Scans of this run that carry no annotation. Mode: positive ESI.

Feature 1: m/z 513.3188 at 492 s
Mass:
98.9827,104.1065,109.1013,137.1282,155.0081,173.0210,184.0736,185.0679,267.2661,341.3048,342.3071,343.3074,347.1887,421.2656,477.2992,496.3059,510.3864,511.3947
relative abundance:
4,7,5,3,5,7,9,4,6,100,14,3,3,5,5,4,20,17

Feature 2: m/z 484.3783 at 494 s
Mass:
165.0905,166.0959,187.1129,189.0931,203.1044,203.1782,205.1199,205.1591,217.1234,218.1224,219.1335,231.1320,341.2455,423.3291,424.3284,441.3723,445.2637,481.3608
relative abundance:
100,9,13,16,9,9,11,9,26,8,8,8,9,46,24,8,10,11

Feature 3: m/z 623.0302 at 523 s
Mass:
125.9903,165.0875,247.9297,268.9842,331.9479,371.9602,393.9695,395.9662,413.9731,415.9694,455.9861,457.9823,475.9958,477.9906,479.0005,540.0021,620.4366,623.0347
relative abundance:
19,24,18,33,38,30,39,35,31,19,27,34,34,50,28,57,25,100

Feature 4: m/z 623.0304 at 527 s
Mass:
206.9737,329.9562,331.9577,339.2942,351.9546,354.9527,393.9664,413.9772,415.9657,475.9951,477.9883,540.0043,558.0149,623.0330
relative abundance:
40,35,46,61,25,37,45,34,26,72,100,76,40,97

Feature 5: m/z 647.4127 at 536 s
Mass:
165.0904,432.3862,471.3812,472.3836,473.3864,643.9967,645.4391,647.4119
relative abundance:
11,8,57,19,6,9,5,100

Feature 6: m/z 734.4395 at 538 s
Mass:
144.0130,162.0210,165.0901,166.0926,179.0477,184.0753,233.0567,308.0916,308.1551,309.0926,427.3535,734.4426
relative abundance:
4,15,27,5,39,11,8,100,4,15,7,16

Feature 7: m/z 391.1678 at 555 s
Mass:
91.0560,121.1002,136.9815,146.9887,158.9879,160.9807,171.0242,173.0002,187.0186,191.0296,195.0240,197.0353,198.0476,208.0247,215.0125,303.1161,373.1601,391.1703
relative abundance:
8,5,7,7,7,9,7,7,6,10,9,8,5,7,7,7,5,100

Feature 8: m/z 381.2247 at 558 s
Mass:
181.0448,189.0052,295.1321,297.1456,299.2185,300.2246,315.1573,319.1548,321.2447,333.1772,335.1767,351.1894,355.1883,379.2814,381.2240
relative abundance:
5,5,5,5,21,4,4,4,6,5,6,5,6,73,100

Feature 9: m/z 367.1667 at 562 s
Mass:
131.0842,147.1158,150.0079,158.9859,160.9990,172.9990,187.0154,191.0486,213.0361,213.0754,215.0722,225.0318,239.0876,303.2350,321.1594,349.1549,365.2551,367.1690
relative abundance:
4,4,4,4,4,5,4,5,4,6,4,3,5,4,5,7,4,100

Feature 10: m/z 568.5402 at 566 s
Mass:
114.0979,152.0052,170.1537,171.1576,184.1662,211.0435,226.0382,286.3019,379.2831,382.3665,383.3690,423.2145,439.4221,456.4527,550.5340,568.5405
relative abundance:
7,7,100,12,13,12,6,7,5,18,7,6,4,4,6,85

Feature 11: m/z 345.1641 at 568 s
Mass:
145.0084,149.0019,159.0216,161.0025,161.0212,163.0175,165.0164,174.0256,177.0351,186.0451,213.0674,297.1638,299.1630,325.1597,326.1608,327.1563,343.1675,345.1680
relative abundance:
8,18,17,9,8,9,8,9,9,8,7,37,21,11,7,8,100,57

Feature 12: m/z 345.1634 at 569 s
Mass:
145.0057,151.0027,161.0213,165.0179,173.0382,179.0311,187.0482,215.0850,241.1024,255.1137,279.2355,297.1621,298.1606,299.1613,325.1567,327.1567,343.1691,345.1662
relative abundance:
10,6,8,7,7,8,7,9,9,8,12,44,8,16,21,21,100,94

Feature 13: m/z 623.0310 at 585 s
Mass:
227.9878,268.9809,269.9424,332.9437,339.2928,343.1568,393.9704,413.9719,455.9897,475.9971,477.9839,540.0076,541.0063,558.0176,623.0292
relative abundance:
23,40,25,24,24,32,100,45,31,30,48,39,24,26,51

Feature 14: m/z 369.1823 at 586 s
Mass:
135.1169,137.1368,147.1167,148.9981,149.1312,163.1511,175.0056,213.0717,227.0859,245.2303,323.1824,324.1809,325.1791,351.1735,352.1741,353.1735,369.1841
relative abundance:
7,9,7,5,8,8,9,9,12,15,16,13,9,8,6,9,100

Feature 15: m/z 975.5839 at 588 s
Mass:
252.2691,264.2712,339.2850,340.2904,369.1916,371.1844,581.2412,582.2438,637.3074,638.2997,659.2872,659.3771,660.2874,660.4392,661.2899,677.2972,678.2968,700.3099
relative abundance:
3,10,31,10,3,5,3,3,7,3,100,5,39,3,9,3,3,3

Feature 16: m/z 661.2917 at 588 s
Mass:
340.2893,341.2982,659.2869,661.2835
relative abundance:
8,11,100,15

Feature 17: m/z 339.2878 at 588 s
Mass:
337.1954,337.2717,339.2865
relative abundance:
5,12,100

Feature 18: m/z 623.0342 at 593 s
Mass:
121.1040,331.9558,339.2898,413.9770,415.9731,475.9953,478.0037,478.9913,540.0015,558.0114,603.5382,623.0316
relative abundance:
32,41,100,38,53,78,54,40,86,42,34,54

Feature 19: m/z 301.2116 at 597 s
Mass:
109.0992,117.0945,123.1151,159.1394,163.1493,173.1498,216.2050,239.2383,240.2407,241.2484,257.2493,258.2514,259.2524,260.2516,275.2554,276.2619,277.2643,301.2112
relative abundance:
5,3,5,5,5,4,3,8,24,4,27,100,9,3,11,21,6,39

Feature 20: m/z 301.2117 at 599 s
Mass:
109.1021,123.1217,135.1202,173.1504,187.1688,222.2293,239.2372,240.2391,241.2421,257.2453,258.2509,259.2545,260.2561,275.2576,276.2610,277.2570,301.2119
relative abundance:
4,4,5,4,5,4,5,18,4,16,100,16,3,8,25,3,23

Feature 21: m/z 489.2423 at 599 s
Mass:
109.0975,165.0910,199.0544,200.0622,219.0367,232.0148,267.1193,274.0626,275.0559,284.0490,286.0475,321.1618,323.1588,339.1767,340.1771,341.1690,487.3507,489.2398
relative abundance:
7,27,5,19,5,6,7,13,7,9,5,7,6,14,7,12,5,100

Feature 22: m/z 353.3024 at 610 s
Mass:
349.3057,350.3266,351.2886,353.3015
relative abundance:
6,5,33,100

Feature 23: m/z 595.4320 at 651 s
Mass:
149.1328,151.0766,152.0779,236.2353,259.1252,273.1512,279.2294,309.3163,313.2731,316.2032,339.2895,416.3664,417.3647,559.4579,577.4789,593.4183,593.5912,595.4323
relative abundance:
13,8,11,9,9,10,10,10,11,10,10,13,17,10,12,17,11,100

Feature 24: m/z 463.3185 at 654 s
Mass:
155.0104,423.3087,463.3201
relative abundance:
3,4,100

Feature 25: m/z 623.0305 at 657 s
Mass:
121.0989,165.1634,170.9718,245.9415,293.2833,339.2897,340.2942,393.9785,413.9748,455.9843,475.9922,477.9871,540.0009,558.0145,603.5297,604.5650,621.3604,623.0342
relative abundance:
39,21,23,22,42,100,36,28,36,20,29,44,67,29,43,27,22,43

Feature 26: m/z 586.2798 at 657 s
Mass:
160.0870,211.0862,259.1400,271.1065,273.1245,273.1566,286.1311,287.1340,288.1454,289.1485,299.1384,299.2033,300.1427,301.1544,302.1560,584.2606,584.4266,586.2770
relative abundance:
5,4,3,4,4,5,12,3,18,3,100,3,16,75,11,10,3,22

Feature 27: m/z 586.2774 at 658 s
Mass:
160.0867,211.0857,240.1237,271.1075,271.1428,273.1596,286.1311,286.1905,287.1364,288.1455,299.1392,300.1414,301.1547,302.1565,584.2618,584.4212,584.5610,586.2777
relative abundance:
4,3,3,4,3,4,14,3,3,15,100,16,78,15,15,3,3,22

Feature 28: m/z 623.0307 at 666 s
Mass:
107.0866,181.1570,185.1149,331.9571,339.2894,340.2927,341.2985,371.9734,373.9649,413.9757,477.9884,540.0097,603.5353,604.5427,620.3710,620.6383,621.3047,623.0292
relative abundance:
13,14,10,12,100,32,10,9,16,10,16,24,53,12,10,12,9,28

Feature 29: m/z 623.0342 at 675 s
Mass:
109.0997,121.1023,135.1163,246.9207,264.2697,331.9514,339.2890,340.2936,341.3103,396.9521,415.9667,475.9952,477.9851,540.0080,558.0126,603.5308,604.5365,623.0302
relative abundance:
11,10,10,8,9,10,100,10,12,9,10,8,9,12,8,27,30,21

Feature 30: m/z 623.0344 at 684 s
Mass:
135.1134,236.2366,264.2701,265.2516,282.2785,339.2887,340.2960,341.3131,413.9763,540.0077,558.0143,603.5308,604.5361,604.6063,606.5497,619.3617,620.4927,623.0322
relative abundance:
8,7,19,7,8,100,20,8,7,15,9,30,18,18,9,6,12,31

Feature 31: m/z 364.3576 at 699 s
Mass:
210.1817,362.1685,364.3583
relative abundance:
6,4,100

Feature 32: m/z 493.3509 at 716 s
Mass:
242.2825,270.3165,349.2317,493.3484
relative abundance:
15,25,14,100

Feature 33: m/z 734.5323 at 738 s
Mass:
184.0772,414.2971,415.3019,433.3077,436.2757,454.2874,455.3032,659.4943,716.5230,717.5183,734.5333
relative abundance:
8,11,8,5,6,7,7,8,6,6,100

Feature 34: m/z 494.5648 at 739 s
Mass:
494.5648
relative abundance:
100

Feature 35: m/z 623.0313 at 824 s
Mass:
285.9468,287.9439,331.9581,349.9673,371.9717,393.9661,411.9753,413.9735,415.9730,475.9937,477.9898,540.0078,558.0179,623.0345
relative abundance:
39,38,50,42,45,93,55,44,39,47,100,83,86,81

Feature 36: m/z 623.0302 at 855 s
Mass:
248.9815,287.9444,290.9267,331.9534,333.9459,349.9619,351.9601,353.9532,393.9713,413.9786,455.9833,475.9923,476.0348,477.9908,540.0045,558.0215,559.0220,623.0302
relative abundance:
21,25,20,26,40,24,20,20,29,28,40,24,32,48,100,42,27,78

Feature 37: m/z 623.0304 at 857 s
Mass:
105.9854,227.9910,269.9375,285.9443,290.9275,291.9392,331.9528,351.9609,353.9527,393.9694,413.9796,415.9717,455.9843,475.9921,477.9869,540.0055,558.0084,623.0300
relative abundance:
20,18,18,20,19,16,38,28,16,40,23,24,40,35,45,100,29,65

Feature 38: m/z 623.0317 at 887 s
Mass:
186.9632,245.9377,247.9318,248.9209,269.9392,287.9503,329.9589,331.9544,351.9575,371.9722,393.9726,455.9840,457.9810,475.9944,477.9889,540.0056,558.0192,623.0317
relative abundance:
28,33,32,25,30,27,30,25,59,26,72,37,35,25,59,78,53,100

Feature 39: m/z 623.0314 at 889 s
Mass:
125.9919,269.9319,289.9448,331.9493,333.9487,351.9611,352.9505,373.9634,391.9766,393.9680,415.9804,455.9889,475.9959,477.9887,540.0064,541.0074,558.0162,623.0327
relative abundance:
16,17,25,21,20,24,15,19,15,22,25,41,20,39,100,23,33,75

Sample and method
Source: Homo sapiens
Instrument: maXis
Study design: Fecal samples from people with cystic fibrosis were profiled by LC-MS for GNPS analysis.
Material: feces
Clinical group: cystic fibrosis
Title: CF Fecal study
Repository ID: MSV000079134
